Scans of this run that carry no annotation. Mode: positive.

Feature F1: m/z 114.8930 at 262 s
50.0728 37
50.9472 34
51.0009 36
72.0806 100
79.0541 97
96.0278 31
96.0808 68
97.0647 42

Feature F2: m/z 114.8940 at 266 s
53.9158 40
62.0787 36
69.0698 40
72.0807 83
79.0542 100
96.0804 32

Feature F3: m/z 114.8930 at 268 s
69.0698 36
72.0808 87
79.0541 100
96.0807 97
104.9916 35

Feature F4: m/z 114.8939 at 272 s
62.0107 31
65.0731 31
69.0698 35
72.0808 80
74.0599 61
79.0540 100
96.0807 99
100.9049 31

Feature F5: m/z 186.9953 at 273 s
79.9888 6
88.0216 11
104.9922 100
132.8731 5
139.9978 5

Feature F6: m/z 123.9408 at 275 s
76.8790 24
82.0524 41
82.9449 32
83.0602 100
93.9154 23
99.0259 26

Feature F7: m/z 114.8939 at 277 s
69.0698 46
72.0807 100
79.0541 74
80.9169 39
96.0808 89
103.0362 37

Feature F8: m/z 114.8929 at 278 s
52.8972 31
57.9906 30
61.8884 31
69.0699 40
72.0806 86
79.0540 84
96.0807 100

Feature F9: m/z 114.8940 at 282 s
59.8969 32
69.0699 39
72.0807 46
74.0965 31
79.0541 100
96.0807 87

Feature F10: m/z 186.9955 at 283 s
93.9542 5
104.9922 100
112.9036 6

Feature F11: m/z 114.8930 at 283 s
69.0698 44
72.0807 35
74.0963 46
79.0541 100
96.0806 76

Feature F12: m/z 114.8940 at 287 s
50.9515 25
50.9978 28
52.9141 32
69.0699 63
72.0807 72
79.0540 100
96.0807 47
111.0893 31

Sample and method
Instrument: Thermo Fusion
Sample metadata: method: positive ion mode; run type: standard; material: metabolite standards
Data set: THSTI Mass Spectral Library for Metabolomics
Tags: metabolomics, standards
Repository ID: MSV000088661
